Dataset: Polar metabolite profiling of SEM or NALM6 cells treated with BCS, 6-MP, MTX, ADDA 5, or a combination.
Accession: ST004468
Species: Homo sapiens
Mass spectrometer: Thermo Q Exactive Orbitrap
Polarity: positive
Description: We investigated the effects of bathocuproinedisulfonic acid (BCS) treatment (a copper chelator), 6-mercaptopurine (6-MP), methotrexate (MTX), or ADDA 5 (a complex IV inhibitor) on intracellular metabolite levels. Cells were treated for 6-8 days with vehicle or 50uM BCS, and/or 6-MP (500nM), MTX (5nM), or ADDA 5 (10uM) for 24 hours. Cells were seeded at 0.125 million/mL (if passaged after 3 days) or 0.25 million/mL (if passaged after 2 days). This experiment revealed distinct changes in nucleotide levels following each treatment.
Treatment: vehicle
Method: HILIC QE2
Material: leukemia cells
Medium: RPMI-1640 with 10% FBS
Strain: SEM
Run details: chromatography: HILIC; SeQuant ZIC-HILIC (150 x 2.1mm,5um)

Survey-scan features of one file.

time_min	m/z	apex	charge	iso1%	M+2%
3.53	290.086	4.1e6	1	12	-
3.53	170.081	2.5e6	1	7	-
3.53	124.082	1.3e6	-	-	-
3.53	232.154	1.3e6	1	15	-
3.55	122.071	6.6e6	-	-	-
3.55	95.060	3.3e6	-	-	-
3.55	81.045	2.8e6	-	-	-
3.58	124.087	2.0e8	1	7	-
3.58	140.082	5.2e6	-	-	-
3.60	83.060	3.7e6	-	-	-
3.65	113.071	4.1e7	1	5	-
3.65	85.076	2.3e7	1	7	-
3.65	95.060	4.4e6	1	4	13
3.67	81.045	4.2e6	1	7	-
3.67	123.079	3.6e6	-	-	-
3.70	124.087	2.2e8	1	7	-
3.70	98.071	3.7e7	1	4	-
3.70	85.076	3.3e7	1	5	-
3.70	101.071	7.5e6	-	-	-
3.70	140.082	5.6e6	-	-	-
3.70	83.060	3.8e6	-	-	-
3.70	110.071	3.7e6	-	-	-
3.70	125.084	2.4e6	1	8	-
3.70	99.055	2.0e6	-	-	-
3.72	81.045	3.7e6	1	8	-
3.72	103.087	3.0e6	-	-	-
3.75	477.950	5.9e6	1	18	-
3.75	450.933	5.6e6	-	-	-
3.75	873.920	1.5e6	1	36	-
3.75	168.065	1.3e6	1	7	-
3.82	79.021	3.2e6	-	-	-
3.87	445.977	7.3e7	1	17	12
3.87	257.076	3.8e7	1	11	1
3.87	343.113	7.1e6	1	16	2
3.87	410.940	2.2e6	1	15	-
3.87	213.087	2.2e6	1	15	-
3.89	215.102	5.8e6	1	9	-
3.89	335.105	2.2e6	1	21	-
3.92	85.076	1.8e7	-	-	-
3.94	83.060	3.4e6	-	-	-
3.94	126.102	2.7e6	-	-	-
3.96	172.060	3.6e6	1	9	-
3.99	232.081	1.6e6	1	9	-
4.06	180.087	6.9e6	1	6	-
4.13	301.102	2.3e6	1	13	-
4.16	136.062	8.1e6	-	-	-
4.21	98.071	2.5e7	-	-	-
4.21	83.060	3.2e6	-	-	-
4.21	81.045	3.1e6	-	-	-
4.21	123.079	2.5e6	-	-	-
4.23	481.048	3.8e6	-	-	-
4.23	97.076	3.3e6	-	-	-
4.23	73.076	2.5e6	-	-	-
4.23	154.097	1.6e6	-	-	-
4.25	136.062	1.3e7	1	6	-
4.28	143.081	8.3e6	1	6	-
4.42	83.060	2.8e6	-	-	-
4.49	117.085	4.6e6	1	4	-
4.64	255.043	1.6e7	1	10	4
4.64	289.055	8.7e6	1	11	2
4.64	241.064	5.7e6	1	9	7
4.64	137.082	5.3e6	-	-	-
4.64	136.087	3.7e6	1	7	-
4.64	125.071	2.5e6	-	-	-
4.64	220.118	2.2e6	1	8	-
4.64	126.103	1.9e6	-	-	-
4.64	154.097	1.8e6	-	-	-
4.64	225.069	1.7e6	-	-	-
4.64	309.064	1.6e6	-	-	-
4.64	175.098	1.6e6	-	-	-
4.64	126.066	1.5e6	-	-	-
4.64	148.087	1.4e6	-	-	-
4.64	181.108	1.4e6	-	-	-
4.64	193.108	1.4e6	-	-	-
4.64	150.103	1.4e6	-	-	-
4.64	155.093	1.3e6	-	-	-
4.64	134.071	1.3e6	-	-	-
4.64	192.087	1.2e6	-	-	-
4.64	152.082	1.2e6	-	-	-
4.71	85.076	1.5e7	-	-	-
4.71	83.060	2.9e6	-	-	-
4.76	201.087	1.6e6	1	8	-
4.83	241.064	1.5e6	-	-	-
4.86	166.086	5.2e6	-	-	-
4.86	148.060	2.6e6	1	6	-
4.88	172.106	1.3e6	-	-	-
4.95	129.105	1.4e7	-	-	-
4.95	176.113	1.3e7	-	-	-
4.95	120.081	5.5e6	1	7	-
5.00	125.090	1.0e7	-	-	-
5.00	123.079	2.0e6	-	-	-
5.05	186.076	3.0e6	1	10	-
5.10	73.076	1.6e6	-	-	-
5.24	85.076	1.1e7	-	-	-
5.27	810.980	3.1e6	1	68	-
5.29	173.092	8.5e6	1	8	-
5.34	132.102	5.9e6	-	-	-
5.34	139.119	4.1e6	-	-	-
5.34	86.096	2.1e6	-	-	-
5.34	111.055	1.9e6	-	-	-
